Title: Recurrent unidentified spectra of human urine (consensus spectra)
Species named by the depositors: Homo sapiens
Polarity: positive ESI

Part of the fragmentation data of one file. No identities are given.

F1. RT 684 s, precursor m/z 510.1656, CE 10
[58.9293 1]
[63.0618 2]
[94.9878 2]
[99.9649 2]
[168.1001 2]
[205.9313 2]
[434.2095 2]
[451.1281 100]
[457.1975 2]
[510.1641 12]

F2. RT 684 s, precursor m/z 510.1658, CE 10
[64.0048 3]
[97.8941 3]
[108.9756 3]
[133.8831 2]
[147.8658 3]
[147.9019 2]
[154.0565 2]
[217.2172 3]
[219.8828 2]
[225.8388 3]
[225.9530 3]
[293.8995 3]
[304.2197 3]
[311.0843 3]
[347.8623 3]
[377.3152 3]
[380.1415 3]
[399.0681 3]
[451.1277 100]
[489.4993 3]
[510.1629 18]

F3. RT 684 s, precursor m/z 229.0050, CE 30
[81.0699 3]
[84.0808 3]
[91.0543 2]
[109.0647 3]
[115.9822 5]
[140.9777 3]
[151.0389 4]
[155.0855 2]
[158.0040 2]
[158.9881 100]
[159.9884 2]
[168.9725 7]
[182.9990 9]
[183.0654 4]
[186.9831 7]
[197.0601 2]
[200.9187 6]
[201.0097 11]
[201.0915 2]
[205.0538 2]
[211.0606 3]
[214.0630 2]

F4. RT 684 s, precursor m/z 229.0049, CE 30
[70.0651 3]
[81.0699 4]
[93.0699 3]
[95.0856 5]
[105.0336 3]
[115.9821 6]
[130.0653 3]
[140.9777 5]
[144.0115 3]
[145.1018 3]
[147.1171 3]
[151.0392 3]
[158.9882 100]
[168.9723 8]
[169.0503 3]
[178.2271 5]
[182.9995 5]
[186.9828 8]
[200.9190 5]
[201.0096 12]
[206.0121 3]
[211.0762 3]

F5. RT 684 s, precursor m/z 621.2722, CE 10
[385.2074 100]
[543.2264 1]

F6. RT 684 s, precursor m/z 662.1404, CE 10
[67.0270 5]
[246.2102 4]
[346.8033 5]
[364.0916 5]
[378.0495 12]
[401.2941 6]
[425.4916 5]
[438.0715 7]
[492.0798 5]
[539.3618 5]
[554.0825 64]
[572.0937 12]
[601.5026 5]
[604.1895 5]
[662.1399 100]

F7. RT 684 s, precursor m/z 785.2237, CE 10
[52.0425 2]
[109.8800 2]
[121.1584 2]
[146.9539 1]
[151.9438 2]
[187.1078 3]
[274.0920 2]
[290.1384 11]
[312.1209 5]
[382.9206 2]
[407.3615 2]
[460.1135 2]
[467.1359 2]
[496.0919 100]
[496.1808 4]
[496.3739 2]
[540.0038 2]
[572.7073 2]
[577.3174 2]
[672.1665 2]
[724.3562 2]

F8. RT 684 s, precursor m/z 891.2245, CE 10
[56.0275 2]
[178.2261 3]
[217.9551 2]
[224.8488 3]
[231.7973 3]
[248.8909 3]
[250.7325 2]
[290.9698 2]
[296.8890 2]
[307.0797 6]
[326.3581 2]
[419.3244 3]
[439.0543 4]
[481.0660 6]
[483.8620 2]
[499.0766 37]
[526.5135 3]
[539.9783 2]
[553.4554 3]
[607.1343 100]
[795.8446 3]
[801.8531 2]

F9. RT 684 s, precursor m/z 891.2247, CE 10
[58.9959 3]
[178.2284 9]
[190.1299 5]
[210.1519 5]
[211.9140 4]
[265.7547 5]
[297.7131 5]
[307.0794 12]
[338.2545 5]
[351.6650 5]
[380.1750 5]
[439.0563 5]
[498.5842 6]
[499.0761 29]
[607.1343 100]
[700.6119 5]
[700.6796 5]
[775.8768 5]

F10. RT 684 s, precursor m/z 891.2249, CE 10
[63.9635 4]
[152.8213 4]
[171.9301 4]
[199.0937 4]
[211.0542 4]
[243.0698 3]
[267.0912 4]
[273.7731 4]
[307.0793 16]
[343.8719 4]
[362.0820 4]
[393.1544 5]
[439.0543 6]
[443.6564 4]
[481.0641 6]
[499.0760 36]
[575.7294 3]
[607.1343 100]
[693.1342 4]
[724.8196 4]
[746.6345 4]
[874.4064 4]

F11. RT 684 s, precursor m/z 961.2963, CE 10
[60.0034 3]
[106.1217 3]
[126.0216 4]
[178.2293 11]
[249.7713 6]
[262.9391 6]
[290.1389 65]
[291.1407 7]
[312.1207 32]
[325.9313 6]
[327.9986 7]
[347.9791 5]
[393.1937 6]
[482.4781 6]
[515.4851 5]
[592.1982 7]
[672.1642 100]
[934.5861 6]

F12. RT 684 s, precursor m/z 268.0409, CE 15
[59.9251 2]
[111.9192 3]
[129.1676 3]
[136.0621 3]
[222.0348 3]
[222.1122 4]
[226.0193 17]
[226.8750 4]
[227.0001 5]
[235.1392 3]
[240.0458 100]
[244.8857 32]
[245.0101 10]
[245.0320 3]
[250.1448 3]
[262.8943 3]
[268.0410 22]

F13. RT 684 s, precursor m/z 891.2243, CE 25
[186.9918 20]
[214.9864 44]
[232.9973 55]
[250.9866 20]
[275.0081 71]
[300.9876 27]
[303.0023 32]
[311.0081 18]
[318.9975 17]
[323.0443 19]
[330.9980 76]
[341.0548 83]
[349.0088 22]
[359.0656 23]
[369.0498 17]
[383.0656 56]
[391.0194 18]
[397.0453 29]
[409.0450 82]
[411.0609 75]
[439.0554 100]
[481.0665 17]

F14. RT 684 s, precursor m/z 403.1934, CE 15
[168.1006 4]
[290.1361 100]

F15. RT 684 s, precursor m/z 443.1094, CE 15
[118.9294 4]
[155.8114 4]
[187.0030 8]
[195.0082 15]
[202.0238 4]
[205.2427 4]
[213.0187 11]
[214.9975 19]
[233.0086 22]
[238.9967 4]
[247.0243 6]
[257.0083 7]
[267.0853 4]
[267.1223 6]
[275.0192 100]
[293.0292 22]
[293.9907 9]
[334.9358 5]
[383.0771 80]
[401.0877 6]
[402.0485 5]
[417.0877 4]

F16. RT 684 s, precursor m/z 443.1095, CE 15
[114.0665 6]
[141.9903 5]
[187.0032 9]
[191.2390 5]
[195.0081 19]
[205.0130 7]
[206.8976 5]
[213.0189 10]
[214.9983 17]
[232.1275 5]
[233.0087 33]
[247.0245 6]
[257.0087 8]
[267.1220 13]
[267.1575 11]
[275.0193 100]
[293.0299 15]
[293.9897 8]
[383.0008 5]
[383.0771 94]
[383.1030 8]
[401.0875 7]

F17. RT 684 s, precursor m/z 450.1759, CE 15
[66.8960 1]
[68.0788 1]
[76.0757 3]
[85.0536 1]
[93.0984 1]
[116.0816 1]
[199.0753 100]
[213.0909 5]
[219.1492 1]
[240.8698 1]
[255.1052 1]
[274.0793 2]
[274.1068 3]
[290.8909 1]
[297.1147 1]
[317.9508 1]
[330.0280 2]
[375.1072 7]
[437.0272 1]
[441.8840 1]
[448.0283 1]
[450.1716 8]

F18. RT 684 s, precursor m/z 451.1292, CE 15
[103.9034 1]
[109.1366 1]
[141.8712 1]
[184.8884 1]
[196.2005 1]
[246.9466 1]
[275.0903 3]
[289.2303 1]
[317.0700 2]
[321.9073 1]
[365.8969 1]
[388.9955 1]
[404.9803 1]
[407.0101 1]
[451.1280 100]

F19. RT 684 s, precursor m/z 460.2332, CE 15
[77.9637 1]
[80.0100 1]
[146.0283 1]
[146.9625 1]
[155.0625 1]
[180.9472 1]
[192.9609 1]
[209.7925 1]
[272.0473 1]
[288.9301 1]
[315.1815 1]
[336.1692 1]
[367.4497 1]
[438.0999 1]
[460.2332 100]

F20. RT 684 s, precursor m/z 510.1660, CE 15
[61.9833 4]
[75.8993 3]
[76.0560 2]
[122.9253 2]
[162.9536 2]
[188.8643 2]
[212.9117 4]
[221.8837 3]
[222.2284 3]
[241.8680 4]
[303.1553 3]
[326.7978 4]
[451.1286 100]

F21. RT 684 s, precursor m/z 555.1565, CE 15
[61.9878 3]
[106.9975 3]
[143.9521 4]
[155.1317 3]
[182.0752 5]
[209.1283 11]
[219.1014 5]
[220.1044 7]
[235.9358 4]
[274.2722 5]
[330.1482 42]
[344.0747 5]
[354.1808 100]
[404.4413 5]
[475.2008 34]
[502.8793 5]
[516.5387 5]

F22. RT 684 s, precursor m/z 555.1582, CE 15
[59.8885 4]
[87.0025 4]
[147.9794 5]
[165.0799 3]
[209.1284 11]
[219.1017 7]
[220.1046 8]
[233.1210 2]
[277.0846 3]
[278.0090 4]
[280.0544 3]
[305.3431 3]
[311.1926 5]
[330.1490 24]
[354.1813 100]
[354.2910 5]
[442.8843 4]
[475.1999 26]

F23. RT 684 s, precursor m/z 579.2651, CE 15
[168.1005 4]
[290.1363 100]

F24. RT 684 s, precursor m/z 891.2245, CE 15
[79.9566 5]
[160.0855 5]
[199.0220 5]
[275.0068 6]
[279.1789 5]
[307.0794 14]
[329.0616 8]
[330.9977 10]
[341.0562 6]
[373.0086 6]
[383.0662 17]
[391.0190 14]
[395.0651 10]
[397.0457 8]
[409.0452 17]
[419.0658 13]
[439.0554 56]
[481.0660 36]
[499.0767 100]
[607.1339 49]
[614.2417 5]
[710.7433 5]

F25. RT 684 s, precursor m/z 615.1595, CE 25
[85.0284 2]
[85.0736 3]
[153.0128 3]
[211.9702 3]
[231.9772 3]
[234.7471 3]
[270.9827 3]
[287.6854 3]
[306.8891 4]
[323.2852 3]
[371.3834 3]
[382.0186 3]
[421.0972 3]
[439.0919 4]
[439.1269 100]
[447.2558 3]
[449.8487 3]
[586.0159 4]
[610.6649 3]

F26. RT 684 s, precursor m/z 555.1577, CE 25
[78.0405 8]
[107.9090 7]
[109.9107 6]
[138.0552 5]
[165.8072 7]
[192.1455 5]
[209.1282 33]
[219.1016 20]
[220.1047 14]
[245.0120 5]
[354.1812 100]
[389.3171 6]
[418.8179 6]

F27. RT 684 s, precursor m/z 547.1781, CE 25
[80.0579 2]
[112.0476 4]
[123.0722 3]
[170.8985 4]
[177.0562 4]
[192.9774 3]
[230.9024 4]
[231.0805 4]
[257.0706 5]
[269.9757 4]
[300.1909 4]
[315.9610 4]
[340.1782 4]
[351.9234 4]
[415.1345 100]
[480.1870 4]
[547.1780 26]

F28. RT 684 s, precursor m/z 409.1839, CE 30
[130.0651 1]
[215.0815 1]
[233.0693 3]
[233.0799 1]
[233.0919 3]
[233.1158 1]
[247.0041 1]
[251.0805 1]
[259.0854 1]
[277.0961 3]
[321.1223 2]
[365.1486 3]
[409.1836 100]

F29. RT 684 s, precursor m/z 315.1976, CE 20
[147.0807 4]
[186.0085 4]
[187.0760 3]
[187.1122 43]
[214.9179 5]
[223.0993 3]
[227.0369 4]
[232.8922 3]
[232.9283 7]
[233.8891 6]
[250.9014 6]
[251.8992 22]
[255.0540 5]
[255.2071 3]
[268.9120 4]
[269.1545 5]
[269.1909 23]
[269.9101 11]
[273.0643 5]
[287.2011 3]
[309.9010 8]
[315.1961 100]

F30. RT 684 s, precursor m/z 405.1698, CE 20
[145.0495 2]
[186.9919 3]
[205.0020 1]
[205.0535 2]
[208.9684 1]
[214.9863 4]
[229.0014 2]
[229.0499 8]
[229.0837 3]
[229.0968 1]
[229.1420 6]
[232.9972 5]
[251.0081 2]
[274.1074 1]
[284.7569 1]
[289.9724 3]
[325.1747 2]
[341.0550 5]
[359.0659 2]
[363.9968 2]
[382.6938 1]
[405.1701 100]

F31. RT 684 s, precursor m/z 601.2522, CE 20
[190.0841 3]
[312.1209 100]

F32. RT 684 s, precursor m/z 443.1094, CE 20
[114.0663 6]
[124.0230 6]
[159.0189 4]
[187.0027 32]
[195.0080 30]
[205.0139 18]
[213.0187 25]
[214.9865 5]
[214.9975 36]
[219.0287 7]
[233.0085 100]
[247.0241 14]
[251.0195 4]
[257.0084 11]
[267.1217 23]
[267.1569 15]
[275.0191 77]
[285.1011 6]
[293.0297 17]
[293.9911 6]
[334.9363 6]
[383.0767 28]

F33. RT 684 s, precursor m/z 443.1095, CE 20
[178.2267 8]
[187.0029 31]
[195.0080 43]
[205.0134 20]
[213.0187 26]
[214.9978 55]
[219.0287 5]
[233.0085 94]
[247.0244 18]
[251.0191 7]
[257.0089 14]
[267.0668 7]
[267.1210 21]
[267.1575 19]
[275.0191 100]
[279.0661 5]
[285.0826 5]
[285.1016 6]
[293.0296 21]
[293.9904 14]
[383.0771 27]
[443.1115 9]

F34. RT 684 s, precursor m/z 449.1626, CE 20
[90.0040 1]
[94.0388 1]
[96.1231 1]
[114.0662 1]
[114.8921 1]
[130.0652 1]
[168.1024 1]
[199.0215 1]
[240.0506 1]
[245.0679 1]
[273.0753 2]
[273.1311 60]
[290.1383 1]
[312.2169 4]
[313.2250 17]
[315.0735 1]
[330.0297 2]
[356.7511 1]
[362.2013 2]
[403.0898 4]
[442.6740 1]
[449.1633 100]

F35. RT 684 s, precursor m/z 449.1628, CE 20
[52.9590 1]
[147.9342 2]
[151.0638 2]
[175.9239 2]
[178.2258 5]
[209.1556 2]
[239.0005 2]
[268.9229 2]
[273.0754 15]
[273.1313 60]
[297.0540 2]
[313.2274 2]
[342.9915 1]
[405.9106 2]
[438.5276 2]
[449.1638 100]

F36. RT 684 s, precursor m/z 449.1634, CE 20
[90.0275 2]
[94.9521 2]
[110.0442 2]
[137.1668 2]
[171.0361 2]
[273.0756 2]
[273.1313 49]
[306.0866 2]
[319.7521 2]
[388.6696 2]
[403.1262 3]
[408.0232 2]
[409.3481 2]
[412.0933 2]
[421.1398 3]
[423.3777 2]
[449.1634 100]

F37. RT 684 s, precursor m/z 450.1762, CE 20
[65.0435 1]
[80.0070 1]
[92.9225 1]
[99.9377 1]
[101.9058 1]
[169.0356 1]
[199.0755 100]
[213.0912 3]
[242.2150 1]
[243.1924 1]
[251.8294 1]
[255.1359 1]
[271.2486 1]
[274.1070 5]
[274.1350 2]
[330.0294 2]
[450.1699 4]

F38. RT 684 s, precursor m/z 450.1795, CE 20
[76.0757 3]
[121.1406 3]
[147.0505 2]
[183.0421 2]
[199.0758 100]
[213.0916 4]
[247.1512 2]
[274.1069 1]
[430.4044 2]
[438.3260 2]

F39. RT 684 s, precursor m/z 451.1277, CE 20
[168.1023 2]
[199.0758 2]
[200.0781 2]
[232.1154 1]
[241.0381 3]
[241.0725 3]
[255.8646 1]
[274.2446 1]
[275.0747 4]
[275.0907 3]
[317.0706 18]
[331.0316 3]
[359.1356 1]
[361.0168 1]
[364.8414 1]
[391.0565 1]
[393.2113 3]
[403.0762 2]
[407.1031 3]
[409.0620 2]
[433.1190 1]
[451.1286 100]

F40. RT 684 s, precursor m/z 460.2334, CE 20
[118.9278 1]
[178.2270 4]
[180.0653 1]
[284.2009 3]
[289.7146 1]
[297.2458 1]
[307.0911 1]
[314.2510 2]
[336.8078 1]
[344.1032 1]
[355.1587 1]
[359.4341 1]
[382.0747 1]
[460.2332 100]

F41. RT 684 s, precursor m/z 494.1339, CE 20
[61.9500 1]
[96.8881 2]
[111.1451 2]
[128.1284 2]
[136.9707 1]
[213.1824 2]
[318.1001 2]
[318.1333 3]
[360.0756 2]
[400.2900 2]
[417.1653 2]
[494.1338 100]

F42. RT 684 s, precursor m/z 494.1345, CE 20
[68.9901 2]
[101.8486 2]
[166.8328 2]
[185.2272 2]
[273.7237 2]
[301.1599 2]
[318.0990 2]
[318.1336 5]
[332.3143 2]
[360.0764 10]
[371.0831 2]
[411.3788 2]
[417.1653 4]
[418.6959 2]
[434.9368 2]
[445.3371 1]
[450.1446 6]
[467.1658 2]
[483.3482 2]
[491.4581 2]
[491.4965 2]
[494.1344 100]

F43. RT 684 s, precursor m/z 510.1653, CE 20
[76.1047 2]
[91.8597 3]
[157.1406 2]
[169.9812 1]
[178.2261 3]
[209.1669 2]
[218.0785 1]
[261.0524 3]
[334.1290 3]
[371.0477 2]
[390.9869 2]
[446.8665 2]
[451.1283 100]
[469.0623 3]

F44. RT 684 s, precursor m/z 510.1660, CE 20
[181.1924 2]
[219.2420 2]
[334.1670 2]
[351.7576 2]
[432.3558 2]
[451.1280 100]
[462.8468 2]
[463.6733 2]

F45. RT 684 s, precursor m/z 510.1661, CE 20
[57.0864 2]
[58.9816 3]
[121.9819 2]
[145.0942 2]
[175.1609 2]
[191.8332 3]
[195.2077 2]
[292.3077 2]
[334.9541 3]
[373.8094 3]
[415.3258 3]
[419.0326 3]
[451.1274 100]

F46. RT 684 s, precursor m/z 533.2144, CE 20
[52.9088 5]
[68.9363 3]
[70.0925 3]
[71.8964 2]
[73.9757 5]
[206.2314 5]
[219.1551 3]
[279.9973 5]
[315.2631 5]
[324.2131 5]
[357.1812 100]
[361.9450 5]
[372.0258 5]
[533.2134 73]

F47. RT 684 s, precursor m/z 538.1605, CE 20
[57.0771 2]
[113.0644 3]
[131.0007 3]
[157.0806 2]
[177.0884 2]
[206.7940 3]
[225.8822 3]
[241.0722 10]
[320.1859 2]
[362.0917 5]
[404.1026 28]
[433.9507 3]
[538.1606 100]

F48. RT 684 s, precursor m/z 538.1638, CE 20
[52.0274 4]
[83.8756 4]
[104.9723 4]
[127.9120 4]
[167.8975 4]
[178.2140 7]
[241.0720 5]
[245.2855 4]
[299.0611 4]
[404.1027 31]
[409.3300 4]
[410.3205 4]
[434.8720 5]
[538.1612 100]

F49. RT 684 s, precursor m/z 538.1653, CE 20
[59.0255 6]
[87.0034 6]
[97.0120 6]
[103.9407 6]
[121.9510 3]
[151.9609 6]
[176.0484 5]
[225.2587 4]
[241.0728 6]
[362.0924 7]
[404.1037 24]
[538.1611 100]

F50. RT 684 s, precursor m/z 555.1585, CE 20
[84.8689 3]
[114.0658 3]
[116.8905 2]
[148.1121 4]
[195.1154 2]
[209.1283 26]
[219.1016 8]
[220.1044 5]
[304.7788 3]
[306.3329 3]
[317.3192 3]
[330.1480 18]
[342.1491 3]
[348.0471 3]
[349.7552 3]
[354.1814 100]
[475.2012 4]
[477.9379 3]

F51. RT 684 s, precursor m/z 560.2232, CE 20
[75.9570 1]
[88.9502 2]
[114.8620 2]
[123.0615 2]
[148.1121 2]
[240.8383 3]
[250.2922 2]
[293.1317 2]
[317.9380 1]
[318.7902 2]
[328.2241 2]
[352.1027 5]
[384.1918 100]
[394.6943 2]
[398.9474 2]
[421.7978 2]
[469.4577 1]
[542.0096 2]
[560.2242 73]

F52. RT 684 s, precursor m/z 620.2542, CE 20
[58.9835 3]
[104.0645 3]
[148.1114 5]
[148.1804 5]
[178.2251 13]
[182.9180 3]
[209.1289 12]
[262.8896 5]
[316.0812 5]
[384.1924 48]
[443.4452 5]
[446.8022 5]
[526.0433 5]
[526.0841 4]
[560.2243 100]

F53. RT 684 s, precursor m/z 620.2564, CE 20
[90.0934 7]
[172.9722 6]
[209.1288 14]
[330.3701 3]
[352.1035 10]
[384.1918 56]
[400.6682 6]
[507.2786 6]
[560.2243 100]
[561.1835 5]
[570.5413 6]
[597.8535 7]

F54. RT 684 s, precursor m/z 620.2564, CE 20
[176.0702 5]
[178.2142 12]
[181.1586 5]
[209.1284 10]
[211.1377 5]
[212.2512 5]
[220.1629 5]
[258.0167 5]
[269.1613 7]
[341.7049 5]
[346.0699 5]
[352.1028 9]
[384.1648 6]
[384.1919 50]
[396.6656 5]
[400.4386 5]
[430.1765 5]
[525.6611 5]
[535.8765 5]
[551.5313 5]
[560.2239 100]
[607.9339 6]

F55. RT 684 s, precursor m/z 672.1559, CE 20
[124.1123 1]
[168.1021 2]
[290.1388 100]
[291.1421 3]
[347.0567 2]
[469.0929 5]

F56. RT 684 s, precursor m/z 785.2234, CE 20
[100.9324 2]
[114.0662 4]
[124.1119 8]
[168.1016 7]
[190.0837 2]
[290.1389 43]
[312.1199 4]
[337.3302 2]
[338.1713 2]
[374.0554 21]
[383.0322 10]
[401.0431 3]
[416.1259 21]
[428.0840 2]
[439.2406 2]
[460.1163 4]
[469.0919 4]
[496.0919 100]
[539.4009 2]
[571.4474 2]
[592.1993 3]
[714.2622 2]

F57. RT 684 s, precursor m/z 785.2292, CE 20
[70.0652 2]
[88.9712 2]
[114.0660 4]
[124.1119 8]
[168.1022 3]
[190.0838 2]
[243.7576 2]
[290.1389 34]
[312.1225 2]
[374.0551 22]
[383.0330 8]
[383.0585 2]
[406.3832 2]
[416.1251 17]
[445.7889 2]
[460.1143 5]
[460.7993 2]
[469.0934 4]
[496.0918 100]
[496.1345 3]
[636.6085 2]
[655.7119 2]

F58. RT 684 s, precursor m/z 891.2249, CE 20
[268.9991 8]
[275.0082 24]
[300.9889 9]
[307.0793 12]
[311.0072 10]
[323.0442 10]
[329.0610 10]
[330.9974 34]
[341.0551 22]
[349.0080 10]
[359.0674 10]
[373.0089 12]
[383.0654 32]
[391.0180 21]
[397.0458 13]
[401.0768 8]
[409.0456 41]
[411.0617 17]
[419.0663 14]
[439.0553 100]
[481.0659 30]
[499.0766 43]

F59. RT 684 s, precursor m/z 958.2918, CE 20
[65.0425 5]
[93.9026 6]
[112.8911 6]
[149.9738 3]
[190.0841 7]
[273.2474 6]
[290.1385 100]
[312.1207 16]
[326.9540 6]
[405.6534 6]
[414.4872 5]
[440.1105 6]
[466.0970 7]
[468.3586 6]
[551.8395 6]
[586.3715 6]
[649.1718 6]
[699.9294 6]
[739.0058 7]
[763.0583 6]
[901.4503 5]

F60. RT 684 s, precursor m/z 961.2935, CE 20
[120.1243 2]
[124.1119 4]
[148.1795 2]
[168.1019 4]
[190.0843 3]
[290.1387 100]
[291.1423 48]
[312.1206 7]
[326.8581 2]
[347.0564 3]
[365.1918 2]
[395.8716 2]
[453.1654 2]
[453.9268 2]
[469.0928 12]
[470.0974 8]
[487.1041 2]
[515.1509 2]
[593.2016 2]
[636.4411 2]
[663.0021 2]
[754.9546 2]
